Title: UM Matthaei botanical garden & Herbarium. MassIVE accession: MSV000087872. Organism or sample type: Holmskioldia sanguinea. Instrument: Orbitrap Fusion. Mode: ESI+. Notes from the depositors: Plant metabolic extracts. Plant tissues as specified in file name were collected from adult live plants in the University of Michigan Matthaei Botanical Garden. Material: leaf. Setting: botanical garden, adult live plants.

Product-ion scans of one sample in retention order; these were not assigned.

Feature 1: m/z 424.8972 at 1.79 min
mz,intensity
220.9344,100
90.9771,69
288.9218,62
106.9507,5
137.1220,3
271.7704,3
191.1388,3
84.9517,3

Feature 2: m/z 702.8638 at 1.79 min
mz,intensity
226.9513,100
362.9258,20
158.9641,13
242.9255,13
90.9770,7
430.9150,5
294.9391,5
106.9510,2

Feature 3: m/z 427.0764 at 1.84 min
mz,intensity
237.0277,100
255.0384,99
399.0805,95
381.0707,62
427.0753,60
291.0380,30
279.0385,27
333.0498,20
309.0482,12
315.0380,12
321.0497,11
351.0582,10
283.0343,10
219.0187,9
273.0536,8
265.0219,8
191.1639,7
212.9291,7
55.9723,6

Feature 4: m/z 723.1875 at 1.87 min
mz,intensity
441.0915,100
399.0804,54
381.0709,46
261.0276,43
321.0490,37
279.0388,22
291.0380,18
351.0589,15
240.0230,9
219.0182,6
318.2801,5
363.0555,4
144.9599,4
628.6902,4

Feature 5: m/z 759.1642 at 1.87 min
mz,intensity
417.0469,100
441.0910,81
261.0280,61
321.0506,51
399.0789,35
381.0703,30
351.0602,18
291.0392,15
279.0396,14
435.0542,13
333.0507,11
273.0292,9
745.8552,8
719.9488,7
475.4933,7
425.9931,6
579.0786,6
116.9840,6
224.2325,6
113.9805,5
67.0429,5

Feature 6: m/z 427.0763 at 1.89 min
mz,intensity
261.0280,100
279.0385,59
321.0493,41
427.0771,23
291.0383,23
243.0174,16
265.0231,14
201.0066,11
219.0174,11
189.0069,10
273.0277,10
170.9957,9
237.0278,7
351.0597,6
158.9970,5
399.0822,5
177.0073,5
333.0485,5
182.9962,4
231.0170,4
381.0695,4
247.0123,4
205.0015,3
297.0474,3
144.9808,2
283.0330,2

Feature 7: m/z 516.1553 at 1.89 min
mz,intensity
365.1050,100
174.0386,31
203.0516,17
185.0426,10
321.1143,6
336.6709,4
163.8467,3
376.2553,3
170.0442,3
87.1020,3

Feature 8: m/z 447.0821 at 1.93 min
mz,intensity
447.0805,100
237.0282,91
299.0437,83
419.0862,78
219.0177,57
287.0435,44
281.0333,27
158.9965,24
177.0072,20
239.0225,18
401.0783,14
317.0540,12
251.0222,10
221.0116,8
257.0319,8
233.0114,8
116.9861,7
201.0080,6
305.0540,6
162.9908,5
265.0233,5
227.0223,5
98.9758,5
189.0069,5
269.0341,4
341.0537,4
315.0393,3
82.8708,3

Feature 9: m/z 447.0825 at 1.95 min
mz,intensity
447.0809,100
237.0282,92
419.0855,88
299.0437,86
219.0176,70
287.0440,52
281.0322,32
158.9963,25
177.0072,24
239.0215,24
317.0542,22
401.0760,17
251.0225,11
233.0126,10
305.0544,10
201.0079,9
257.0339,9
98.9761,9
221.0126,8
227.0220,8
263.0233,6
323.0456,6
255.0373,6
341.0546,6
189.0072,6
205.0030,6
315.0374,5
237.0043,5

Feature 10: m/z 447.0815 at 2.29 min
mz,intensity
237.0282,100
447.0814,90
419.0855,84
299.0439,72
219.0172,66
287.0440,44
158.9968,27
281.0333,24
177.0071,23
317.0539,17
239.0218,16
251.0226,16
401.0757,12
221.0121,11
233.0113,10
257.0324,9
201.0070,9
98.9759,7
263.0217,7
269.0335,7
162.9916,7
305.0546,6
315.0369,5
341.0514,5
189.0076,5
237.1956,4
323.0398,4
255.2113,4

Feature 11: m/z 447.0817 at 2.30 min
mz,intensity
447.0807,100
237.0280,92
299.0437,88
419.0859,70
219.0175,63
287.0433,44
281.0323,35
177.0067,22
158.9965,19
239.0225,17
317.0518,16
401.0747,14
233.0125,13
257.0333,12
251.0222,11
299.0124,9
315.0358,8
305.0533,7
201.0073,7
205.0020,6
303.0371,6
98.9764,6
221.0110,6
144.9810,6
435.2460,6
339.0369,6
393.1158,5
170.9978,5

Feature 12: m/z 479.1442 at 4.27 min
mz,intensity
433.1379,100
319.1063,47
301.0956,34
237.0277,3
219.0179,3
317.0660,3

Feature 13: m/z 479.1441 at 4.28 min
mz,intensity
433.1381,100
319.1062,38
301.0957,25
317.0650,14
219.0171,3
237.0282,2
342.1216,2

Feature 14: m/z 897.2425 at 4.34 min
mz,intensity
571.1422,100
553.1315,35
349.0892,16
535.1215,9
451.0982,5
481.1082,5
463.0990,4
433.0879,4
511.1208,3
517.1125,3
185.0420,3
493.1102,3

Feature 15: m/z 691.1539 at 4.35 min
mz,intensity
237.0279,100
383.0649,79
219.0173,68
529.1011,61
365.0536,55
281.0338,16
321.0641,14
201.0076,10
363.0596,9
255.0391,8
190.0953,7
462.5176,7
317.0313,6
335.9422,6
96.8817,5
81.0964,5
75.0348,5
166.1585,5

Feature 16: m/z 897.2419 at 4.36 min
mz,intensity
571.1420,100
553.1318,31
349.0886,11
535.1204,8
481.1090,6
451.0991,5
463.0997,5
511.1187,4
433.0891,3
517.1133,3

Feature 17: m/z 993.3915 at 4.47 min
mz,intensity
121.0286,100
283.0815,39
265.0713,11
437.2329,7
315.1959,4
127.0391,4
633.2792,4
719.3054,3
993.3934,3
189.0326,3
297.1839,2
615.2748,2
693.3058,2
533.0360,2

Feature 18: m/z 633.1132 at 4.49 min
mz,intensity
527.0858,100
425.0544,83
485.0744,37
365.0331,36
383.0428,36
407.0426,33
413.0529,32
443.0642,25
455.0643,21
545.0927,18
395.0426,18
487.0883,17
515.0853,17
467.0615,15
437.0565,12
497.0727,11
347.0229,10
427.0721,9
615.9105,9
269.9649,7

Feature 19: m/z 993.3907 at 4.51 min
mz,intensity
121.0286,100
283.0812,40
265.0708,12
437.2324,9
315.1959,5
127.0390,5
719.3052,4
615.2700,4
189.0327,3
633.2839,3
297.1853,2
493.2359,2

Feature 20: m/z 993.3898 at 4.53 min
mz,intensity
121.0286,100
283.0813,41
265.0706,11
437.2324,10
127.0387,6
315.1949,6
615.2708,4
993.3812,3
633.2827,3
185.1325,3
297.1842,3
189.0332,2
139.0388,2

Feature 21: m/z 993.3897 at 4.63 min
mz,intensity
121.0286,100
283.0811,42
265.0704,11
437.2312,8
315.1951,5
127.0390,5
719.3069,3
615.2755,3
633.2829,3
993.3892,3
297.1855,2
189.0330,2
185.1324,2
139.0390,2

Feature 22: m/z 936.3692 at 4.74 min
mz,intensity
121.0286,100
283.0805,44
265.0713,12
127.0391,6
437.2310,5
315.1959,4
436.2159,3
911.8826,3
644.1465,3
147.9647,3
747.8737,3
168.8409,2
80.1144,2

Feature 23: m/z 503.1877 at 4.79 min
mz,intensity
137.0596,100
175.0758,44
323.1268,32
311.1286,28
291.1028,25
201.0364,20
85.0289,13
485.2012,13
163.0756,13
187.0746,13
259.0779,11
199.0748,11
161.0598,10
279.1010,10
251.1060,9
401.1798,7

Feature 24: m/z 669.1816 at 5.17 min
mz,intensity
411.1073,100
121.0286,56
429.1184,25
321.0758,19
283.0812,14
393.0970,13
375.0867,12
339.0863,8
549.1378,7
531.1390,7
363.0858,7
435.1085,6
291.0641,5
513.1377,4
579.1461,4
477.1165,4
417.0953,4
453.1156,4
495.1279,3
459.1075,3
441.1184,3
669.1739,3
381.0962,3
345.0763,3
333.0755,3
405.0981,3
309.0765,2
279.0655,2

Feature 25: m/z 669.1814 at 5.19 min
mz,intensity
411.1071,100
121.0285,52
429.1183,23
321.0761,21
375.0860,14
393.0955,14
283.0814,12
339.0855,9
549.1385,7
363.0868,7
453.1168,6
435.1072,6
531.1395,6
291.0663,5
669.1816,4
477.1191,4
495.1270,4
309.0759,4
513.1354,3
441.1197,3
381.0968,3
405.0984,3
417.0944,3
579.1497,3
465.1184,3
423.1031,2
345.0747,2

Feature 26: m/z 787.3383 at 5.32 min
mz,intensity
97.0288,100
211.1691,97
175.1484,14
217.0501,13
235.0608,12
253.0716,10
193.1579,8
121.0287,8
323.9381,6
82.8764,5
271.1055,4
170.2103,4

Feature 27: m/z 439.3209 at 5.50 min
mz,intensity
393.3152,100
439.3188,67
203.1433,64
203.1792,61
177.1637,42
187.1484,28
189.1276,26
189.1638,21
175.1480,16
161.0961,13
421.3107,13
121.1014,12
191.1423,12
201.1634,12
163.1482,12
375.3050,11
249.1840,11
217.1585,11
191.1798,9
95.0861,9
185.1333,9
82.9164,9
173.1329,9
285.1001,8
133.1009,8
219.1743,8
259.0965,8
147.0807,7

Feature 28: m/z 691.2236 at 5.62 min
mz,intensity
269.0439,100
367.1176,51
270.0522,34
271.0601,6
107.0699,4

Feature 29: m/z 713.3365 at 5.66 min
mz,intensity
285.0756,100
713.3345,71
461.1073,12
121.0289,4
485.1972,3
469.2032,3
270.0521,3

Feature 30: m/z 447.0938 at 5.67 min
mz,intensity
285.0756,100
271.0599,34
447.0916,11
270.0523,2
